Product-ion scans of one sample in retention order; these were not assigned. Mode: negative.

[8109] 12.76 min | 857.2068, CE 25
vs above 70% of base peak: 797.6568. m 10-30%: 168.0429. w below 10%: 78.9581.

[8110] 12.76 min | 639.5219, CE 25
vs above 70% of base peak: 216.1703; 281.2489; 281.8458; 342.8019; 354.0131; 393.3432; 475.3331; 490.5537; 601.2160; 632.1817. s 30-70%: 123.0532.

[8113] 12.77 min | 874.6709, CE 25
vs above 70% of base peak: 797.6536. s 30-70%: 104.8168; 657.3076. m 10-30%: 80.4044; 110.5692; 112.4557; 127.2101; 132.4509; 273.7224.

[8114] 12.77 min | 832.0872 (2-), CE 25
vs above 70% of base peak: 771.6414. s 30-70%: 772.6450. m 10-30%: 168.0428.

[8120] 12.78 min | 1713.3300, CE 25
vs above 70% of base peak: 112.9849. m 10-30%: 771.6443; 797.6597; 798.6617. w below 10%: 772.6422.

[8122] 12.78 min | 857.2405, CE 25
vs above 70% of base peak: 797.6567. m 10-30%: 168.0428. w below 10%: 78.9581.

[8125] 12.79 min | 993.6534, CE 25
vs above 70% of base peak: 112.9849. m 10-30%: 180.9730; 947.7181. w below 10%: 85.8660; 89.0237; 101.0236; 119.0344; 131.8293; 301.9516; 413.2018; 642.6846; 650.4700; 797.6517.

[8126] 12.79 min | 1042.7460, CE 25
vs above 70% of base peak: 996.7413. s 30-70%: 89.0236; 101.0238; 113.0233; 116.9206; 149.0104; 179.0545.

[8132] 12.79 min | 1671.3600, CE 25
vs above 70% of base peak: 797.6575; 798.6609. m 10-30%: 78.9581; 168.0428.

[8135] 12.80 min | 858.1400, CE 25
vs above 70% of base peak: 797.6571. s 30-70%: 168.0428; 798.6609. m 10-30%: 78.9582.

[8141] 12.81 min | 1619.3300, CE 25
vs above 70% of base peak: 771.6412; 772.6449. m 10-30%: 168.0428. w below 10%: 78.9581.

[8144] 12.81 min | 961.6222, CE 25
vs above 70% of base peak: 174.9558. m 10-30%: 146.9608.

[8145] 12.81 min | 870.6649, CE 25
vs above 70% of base peak: 365.3450; 783.5915. s 30-70%: 78.9580; 152.9955; 281.2488; 501.3372; 810.6338. m 10-30%: 89.0233; 101.0234; 305.2479; 333.2815; 335.2969; 361.3112; 417.2426; 519.3480; 639.2040; 688.2300; 824.6646.

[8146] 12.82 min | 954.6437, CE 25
vs above 70% of base peak: 112.9849. w below 10%: 194.8174; 385.9686; 504.6049; 607.8564; 788.3199.

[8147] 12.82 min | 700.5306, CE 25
vs above 70% of base peak: 281.2493. s 30-70%: 78.9582. m 10-30%: 253.2179; 255.2342; 654.6069. w below 10%: 96.9689; 213.1590; 256.0126; 281.2144; 343.9344; 394.3670; 436.2962.

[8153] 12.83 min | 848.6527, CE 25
vs above 70% of base peak: 335.2955; 798.6578. m 10-30%: 168.0427; 301.9023; 327.2320; 340.3309; 771.6385; 780.5992. w below 10%: 78.9581; 270.1519; 303.2313; 359.1784; 630.9749; 736.6712.

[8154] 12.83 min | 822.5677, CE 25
vs above 70% of base peak: 335.2971; 772.6456. s 30-70%: 305.2498; 754.5770. m 10-30%: 168.0429; 307.2654; 337.3123. w below 10%: 78.9581; 279.2364; 281.2500; 301.8970; 309.2802; 331.2654; 335.2518; 436.2865; 772.4968.

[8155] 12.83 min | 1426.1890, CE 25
vs above 70% of base peak: 771.6423. m 10-30%: 130.9901; 347.7093; 360.8929; 1057.0128.

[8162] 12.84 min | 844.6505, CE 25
vs above 70% of base peak: 339.3281. s 30-70%: 78.9582; 152.9955; 281.2492; 307.2648; 335.2970; 475.3221; 757.5800; 784.6271. m 10-30%: 89.0237; 279.2347; 367.3611; 417.2442; 493.3339; 798.6517. w below 10%: 101.0235; 119.0343; 422.4042.

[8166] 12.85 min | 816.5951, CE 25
vs above 70% of base peak: 281.2494; 327.2343. s 30-70%: 283.2428; 756.5938; 816.5910. m 10-30%: 309.2800; 506.3656. w below 10%: 78.9581; 177.8990; 229.1985; 301.9014; 444.8535; 545.3804; 719.6053; 729.5496; 733.7529.

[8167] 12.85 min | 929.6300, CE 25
vs above 70% of base peak: 112.9850. m 10-30%: 113.9885. w below 10%: 150.8044; 203.1973; 567.4711; 905.1153.

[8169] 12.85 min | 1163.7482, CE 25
vs above 70% of base peak: 152.9954. s 30-70%: 281.2487; 435.2529. m 10-30%: 78.9581; 89.0235; 101.0231; 253.2172; 389.2120; 407.2223; 417.2456; 671.4654; 960.7255. w below 10%: 528.1976; 699.5195.

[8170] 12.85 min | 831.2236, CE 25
vs above 70% of base peak: 771.6412. m 10-30%: 168.0429. w below 10%: 78.9580.

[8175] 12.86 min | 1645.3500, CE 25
vs above 70% of base peak: 771.6409; 772.6437; 797.6568; 798.6603. m 10-30%: 78.9581; 168.0427. w below 10%: 301.9060; 797.8262.

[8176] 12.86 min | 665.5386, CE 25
vs above 70% of base peak: 112.2989; 146.6714; 152.9336; 237.9002.

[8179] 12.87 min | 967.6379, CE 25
vs above 70% of base peak: 112.9849. m 10-30%: 180.9725. w below 10%: 301.9563; 771.6457.

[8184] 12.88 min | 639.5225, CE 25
vs above 70% of base peak: 121.3732.

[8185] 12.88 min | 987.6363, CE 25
vs above 70% of base peak: 174.9560. m 10-30%: 146.9608.

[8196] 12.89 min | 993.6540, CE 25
vs above 70% of base peak: 112.9849. m 10-30%: 180.9728; 797.6581.

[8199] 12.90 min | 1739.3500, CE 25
vs above 70% of base peak: 112.9849. m 10-30%: 797.6606; 798.6635.

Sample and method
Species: Homo sapiens
MS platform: ABI Sciex 6600 TripleTOF
Study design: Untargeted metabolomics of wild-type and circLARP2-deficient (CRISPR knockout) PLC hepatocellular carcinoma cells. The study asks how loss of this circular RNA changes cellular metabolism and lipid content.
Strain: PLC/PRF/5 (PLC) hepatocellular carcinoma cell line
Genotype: wild type
Material: Cultured cells
Sample: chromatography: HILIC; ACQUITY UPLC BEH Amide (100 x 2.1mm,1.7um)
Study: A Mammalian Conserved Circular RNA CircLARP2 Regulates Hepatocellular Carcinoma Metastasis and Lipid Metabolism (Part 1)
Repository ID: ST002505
